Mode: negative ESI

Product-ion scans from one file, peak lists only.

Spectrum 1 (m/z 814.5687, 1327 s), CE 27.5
61.9883 100

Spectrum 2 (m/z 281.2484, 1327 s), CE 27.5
281.2160 4
281.2484 100

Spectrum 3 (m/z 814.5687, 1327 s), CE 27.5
61.9883 100
98.3359 2

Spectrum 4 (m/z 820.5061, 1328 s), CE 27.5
61.9883 100
72.9931 2
98.3341 2

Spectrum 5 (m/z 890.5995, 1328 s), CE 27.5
61.9883 100
98.3345 1

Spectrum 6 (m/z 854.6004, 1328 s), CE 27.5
61.9883 100
72.9931 2
98.3342 1

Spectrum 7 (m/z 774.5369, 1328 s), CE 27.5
61.9883 100
98.3367 2

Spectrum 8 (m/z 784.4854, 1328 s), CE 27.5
61.9883 100
72.9930 1

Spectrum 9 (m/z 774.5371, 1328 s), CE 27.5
61.9883 100

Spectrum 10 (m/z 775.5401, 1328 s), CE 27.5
61.9883 100
171.1031 1
255.2327 4
281.2495 2

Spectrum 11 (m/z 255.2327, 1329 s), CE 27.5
61.9882 1
255.2328 100

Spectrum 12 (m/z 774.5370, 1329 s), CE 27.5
61.9883 100

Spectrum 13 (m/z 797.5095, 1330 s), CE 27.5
61.9883 100
72.9930 4
98.3352 3
255.2339 4

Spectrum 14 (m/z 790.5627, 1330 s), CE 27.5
61.9883 100
63.9925 2
255.2337 3

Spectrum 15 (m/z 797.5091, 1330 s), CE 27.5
61.9883 100
72.9930 3
255.2324 3

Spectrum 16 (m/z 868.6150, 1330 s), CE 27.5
61.9883 100
98.3347 2

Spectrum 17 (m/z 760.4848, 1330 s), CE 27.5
61.9883 100
98.3335 1
125.0974 1

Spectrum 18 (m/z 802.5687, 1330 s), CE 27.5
61.9883 100
98.3334 1
255.2336 2

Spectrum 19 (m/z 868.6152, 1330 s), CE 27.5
61.9883 100
98.3365 1

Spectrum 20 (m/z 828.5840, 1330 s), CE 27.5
61.9883 100
72.9931 1

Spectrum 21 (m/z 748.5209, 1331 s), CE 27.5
61.9883 100
255.2329 3
256.2372 2
281.2498 2

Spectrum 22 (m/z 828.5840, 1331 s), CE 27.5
61.9883 100
98.3342 2
255.2342 1

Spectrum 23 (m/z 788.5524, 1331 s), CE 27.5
61.9883 100
255.2332 2
281.2489 1

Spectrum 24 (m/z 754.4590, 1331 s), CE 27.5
61.9883 100
255.2342 2

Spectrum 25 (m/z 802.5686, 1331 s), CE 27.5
61.9883 100
255.2322 2

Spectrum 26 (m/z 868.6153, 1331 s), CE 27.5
61.9883 100

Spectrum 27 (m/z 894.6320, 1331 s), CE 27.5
72.9930 48
98.3342 100

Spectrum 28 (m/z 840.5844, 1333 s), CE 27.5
61.9883 100
72.9931 1
98.3366 1

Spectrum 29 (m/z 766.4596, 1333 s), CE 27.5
61.9883 100
98.3372 2
99.0089 2
255.2324 3

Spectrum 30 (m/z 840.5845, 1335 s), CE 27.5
61.9883 100
72.9931 2
98.3345 1
255.2334 1

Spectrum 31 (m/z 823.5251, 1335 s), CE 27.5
61.9883 100
72.9931 2
98.3337 2

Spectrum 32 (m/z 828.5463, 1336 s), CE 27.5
61.9883 100

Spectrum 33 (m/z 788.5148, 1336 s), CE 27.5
61.9883 100

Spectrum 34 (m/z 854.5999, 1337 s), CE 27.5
61.9883 100
98.3350 2

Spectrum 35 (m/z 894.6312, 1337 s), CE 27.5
98.3311 68
98.3378 100

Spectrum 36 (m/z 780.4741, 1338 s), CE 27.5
61.9883 100
69.8470 1
98.3348 1
255.2326 1

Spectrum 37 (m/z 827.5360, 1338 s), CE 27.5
61.9883 100
72.9931 2
135.0816 2
255.2329 2
281.2489 2

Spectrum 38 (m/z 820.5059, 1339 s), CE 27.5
61.9883 100
98.3342 2
255.2334 2

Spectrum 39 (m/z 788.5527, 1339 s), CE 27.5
61.9883 100
98.3371 2

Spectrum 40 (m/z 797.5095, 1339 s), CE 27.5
61.9883 100
72.9929 4
255.2328 3

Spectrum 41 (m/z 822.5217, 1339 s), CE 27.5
61.9883 100
98.3351 2
255.2337 1

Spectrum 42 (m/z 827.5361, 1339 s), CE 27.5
61.9883 100
75.0087 2
98.3373 2
255.2331 2

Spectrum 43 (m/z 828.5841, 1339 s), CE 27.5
61.9883 100
98.3335 1

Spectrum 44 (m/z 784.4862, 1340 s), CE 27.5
61.9883 100
63.9925 1
98.3354 2

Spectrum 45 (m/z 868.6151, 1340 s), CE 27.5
61.9883 100
98.3365 1

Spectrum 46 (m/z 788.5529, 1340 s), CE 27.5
61.9883 100
98.3366 1
255.2335 1

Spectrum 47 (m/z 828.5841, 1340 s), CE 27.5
61.9883 100

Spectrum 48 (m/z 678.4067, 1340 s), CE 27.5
61.9883 100
98.3344 2

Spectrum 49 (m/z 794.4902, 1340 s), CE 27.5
61.9883 100
72.9931 1
98.3353 2

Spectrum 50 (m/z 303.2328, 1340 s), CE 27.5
70.9938 26
259.2424 22
303.2328 100

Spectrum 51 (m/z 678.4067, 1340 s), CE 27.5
61.9883 100
98.3340 3
